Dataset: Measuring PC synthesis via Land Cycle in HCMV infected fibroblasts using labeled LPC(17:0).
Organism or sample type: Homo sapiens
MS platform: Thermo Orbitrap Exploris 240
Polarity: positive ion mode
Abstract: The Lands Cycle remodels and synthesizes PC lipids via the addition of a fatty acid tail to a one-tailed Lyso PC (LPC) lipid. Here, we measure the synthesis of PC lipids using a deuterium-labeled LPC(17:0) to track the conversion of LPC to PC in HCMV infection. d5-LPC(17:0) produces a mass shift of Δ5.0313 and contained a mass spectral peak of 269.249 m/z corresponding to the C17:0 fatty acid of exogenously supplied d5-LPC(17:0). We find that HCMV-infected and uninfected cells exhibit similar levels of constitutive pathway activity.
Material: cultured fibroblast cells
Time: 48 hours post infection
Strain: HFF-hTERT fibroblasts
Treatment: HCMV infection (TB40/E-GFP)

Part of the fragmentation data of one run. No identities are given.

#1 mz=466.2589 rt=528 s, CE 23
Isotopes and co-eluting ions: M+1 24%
m/z (Th): 56.9472, 85.9088, 87.9617, 206.8938, 283.0711
abundance: 10000, 7981, 8246, 8610, 8058

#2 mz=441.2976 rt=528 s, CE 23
m/z (Th): 108.0207, 205.9798, 419.3115, 441.2953
abundance: 564, 681, 704, 10000

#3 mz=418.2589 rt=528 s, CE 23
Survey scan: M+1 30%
m/z (Th): 57.9681, 124.0750, 127.1069, 260.1343
abundance: 9172, 9150, 10000, 9114

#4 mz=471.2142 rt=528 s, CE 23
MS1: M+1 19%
m/z (Th): 65.9437, 131.9801, 237.1339, 238.9839, 354.1678, 405.3199, 456.4398, 471.2137
abundance: 421, 466, 451, 445, 544, 607, 499, 10000

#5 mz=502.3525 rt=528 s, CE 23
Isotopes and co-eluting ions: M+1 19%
m/z (Th): 55.2501, 82.6761, 83.3181, 99.2102, 103.5912, 156.6207, 158.5149, 299.0616, 346.1341, 415.0355
abundance: 4058, 3999, 4280, 4248, 4412, 4888, 4126, 10000, 4761, 6567

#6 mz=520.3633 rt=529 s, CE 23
m/z (Th): 83.0939, 326.1203, 388.9242, 465.9476
abundance: 8154, 8501, 10000, 7935

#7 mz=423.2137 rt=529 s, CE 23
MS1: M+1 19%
m/z (Th): 54.0222, 89.0600, 133.9825, 337.9595, 423.2140
abundance: 148, 202, 174, 164, 10000

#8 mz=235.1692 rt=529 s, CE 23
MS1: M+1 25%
m/z (Th): 65.9706, 88.9781, 111.9398, 115.9477, 212.1292, 235.1692
abundance: 110, 125, 122, 101, 113, 10000

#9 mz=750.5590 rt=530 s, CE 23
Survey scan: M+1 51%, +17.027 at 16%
m/z (Th): 88.1121, 137.0160, 137.1010, 177.7892, 240.9976, 432.6713, 434.8951, 435.3732, 663.4507
abundance: 10000, 1328, 1774, 1509, 1705, 1489, 1456, 1241, 2457

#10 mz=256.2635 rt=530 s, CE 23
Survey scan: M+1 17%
m/z (Th): 256.1864, 256.2632
abundance: 69, 10000

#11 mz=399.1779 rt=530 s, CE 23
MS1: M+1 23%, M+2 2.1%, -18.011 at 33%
m/z (Th): 116.1066, 127.1118, 134.1177, 274.3051, 280.9533, 380.3535, 381.3562, 399.1778
abundance: 63, 77, 174, 51, 55, 66, 96, 10000

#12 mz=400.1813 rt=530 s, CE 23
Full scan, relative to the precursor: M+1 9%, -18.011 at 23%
m/z (Th): 52.4899, 52.8638, 58.7734, 68.6458, 69.1607, 111.6632, 127.6525, 156.2900, 277.5665, 291.3350, 400.1811
abundance: 170, 186, 166, 203, 182, 239, 254, 177, 199, 196, 10000

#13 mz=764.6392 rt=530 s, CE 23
m/z (Th): 85.1012, 89.0856, 102.1276, 187.9186, 289.1776, 346.3785, 362.9179, 491.3743, 500.3962, 551.3284, 572.5589, 607.3895, 663.4540, 764.6398
abundance: 411, 227, 10000, 201, 211, 217, 220, 252, 242, 468, 195, 1024, 2134, 7231

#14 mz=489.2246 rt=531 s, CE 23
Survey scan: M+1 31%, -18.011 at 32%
m/z (Th): 128.9464, 311.0831, 377.1887, 418.9975, 423.3880, 433.2498, 489.2254
abundance: 146, 150, 239, 198, 153, 305, 10000

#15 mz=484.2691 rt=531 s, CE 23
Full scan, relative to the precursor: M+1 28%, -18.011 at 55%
m/z (Th): 52.0238, 54.9258, 89.0597, 133.0861, 194.0116, 203.0704, 277.9648, 399.1757, 467.3590, 484.2747
abundance: 1097, 993, 1654, 1185, 1074, 840, 1191, 1986, 1860, 10000

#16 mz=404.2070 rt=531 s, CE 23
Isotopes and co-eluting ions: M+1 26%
m/z (Th): 75.8746, 93.9621, 120.9259, 197.0613, 203.0705, 214.1788, 327.0297, 356.0996, 399.6783
abundance: 8535, 10000, 7734, 8286, 9111, 7710, 7993, 7153, 8438

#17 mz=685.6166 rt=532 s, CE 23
m/z (Th): 221.0845, 225.0431, 239.0952, 295.1036, 299.0630, 341.0190, 342.0191, 355.0700, 356.0711, 357.0674, 359.0285, 360.0295, 361.0269, 429.0886, 430.0892, 431.0875, 565.5159, 587.5010
abundance: 1686, 1118, 1625, 649, 703, 881, 729, 3384, 2983, 1361, 3079, 2070, 1073, 6240, 10000, 4329, 552, 648

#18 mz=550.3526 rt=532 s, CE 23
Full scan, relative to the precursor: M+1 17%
m/z (Th): 192.2242, 212.8059, 276.9065, 315.2890
abundance: 8801, 10000, 8187, 8347

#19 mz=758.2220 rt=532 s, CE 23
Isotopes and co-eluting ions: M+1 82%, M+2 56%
m/z (Th): 149.0449, 165.1092, 167.0557, 221.0847, 225.0436, 239.0947, 281.0510, 295.1028, 299.0617, 341.0187, 355.0694, 359.0284, 415.0363, 429.0887, 503.1076, 599.6956, 717.0757, 758.2222
abundance: 789, 379, 1017, 1271, 601, 2191, 2710, 492, 10000, 904, 3235, 3923, 4177, 5791, 4565, 354, 367, 654

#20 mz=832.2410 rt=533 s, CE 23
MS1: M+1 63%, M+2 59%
m/z (Th): 112.9840, 180.1837, 187.9916, 195.8623, 221.0847, 225.0434, 239.0945, 278.1633, 281.0508, 299.0619, 341.0178, 355.0701, 415.0375, 429.0892, 489.0573, 503.1059, 745.0649, 794.0865
abundance: 567, 547, 487, 533, 1106, 737, 1489, 503, 1240, 3750, 1106, 10000, 1140, 1692, 645, 706, 565, 624

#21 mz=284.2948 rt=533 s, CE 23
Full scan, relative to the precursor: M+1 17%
m/z (Th): 284.2946
abundance: 10000

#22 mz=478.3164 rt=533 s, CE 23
m/z (Th): 94.8992, 169.9090, 198.0477, 213.2577, 303.7835, 333.0131, 370.6682, 460.0254
abundance: 10000, 9141, 9800, 8120, 9761, 9458, 9282, 9746

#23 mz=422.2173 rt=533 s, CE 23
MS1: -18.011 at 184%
m/z (Th): 79.9072, 99.9269, 127.9726, 166.0461, 192.9330
abundance: 8501, 7817, 8188, 8096, 10000

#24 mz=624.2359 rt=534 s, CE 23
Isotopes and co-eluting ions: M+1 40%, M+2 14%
m/z (Th): 206.0624, 295.1025, 369.1226
abundance: 6294, 8429, 10000

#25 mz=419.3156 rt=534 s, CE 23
m/z (Th): 58.9288, 70.9459, 226.0261, 267.8669, 363.1720
abundance: 6327, 7564, 6884, 7044, 10000

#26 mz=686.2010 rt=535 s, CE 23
m/z (Th): 225.0432, 239.0948, 240.0958, 241.0913, 295.1037, 299.0601, 343.0160, 355.0706, 356.0713, 357.0676, 359.0283, 360.0293, 361.0275, 429.0888, 430.0897, 431.0868, 643.5861, 686.2050
abundance: 829, 1981, 792, 767, 1049, 931, 757, 3311, 1575, 3018, 2053, 1597, 1899, 5537, 4268, 10000, 863, 1085

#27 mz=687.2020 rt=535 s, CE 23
m/z (Th): 241.0911, 355.0705, 356.0700, 357.0689, 357.7157, 360.0288, 361.0276, 362.0260, 369.2670, 429.0880, 430.0883, 431.0860, 432.0877, 489.7757, 500.1043, 506.4932, 564.9583
abundance: 1698, 2563, 4570, 5469, 1810, 1643, 1848, 2551, 1665, 2399, 5693, 7002, 10000, 1698, 1625, 1860, 2089

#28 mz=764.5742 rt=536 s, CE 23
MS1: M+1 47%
m/z (Th): 85.1012, 92.8611, 102.1277, 115.0935, 164.8626, 215.9474, 428.3488, 500.3971, 551.3251, 575.5001, 607.3886, 663.4524, 699.0057, 759.5848
abundance: 388, 314, 10000, 265, 282, 269, 311, 412, 375, 318, 1442, 2778, 295, 311

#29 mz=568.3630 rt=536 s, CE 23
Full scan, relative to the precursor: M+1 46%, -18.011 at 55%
m/z (Th): 103.0735, 202.0656, 260.1063, 344.7136, 394.7296, 483.2729
abundance: 5819, 10000, 7078, 6010, 6021, 8939

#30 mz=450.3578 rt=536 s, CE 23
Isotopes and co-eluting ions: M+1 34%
m/z (Th): 63.0482, 79.9909, 99.1020, 105.0043, 259.9009
abundance: 8268, 8451, 9756, 8595, 10000
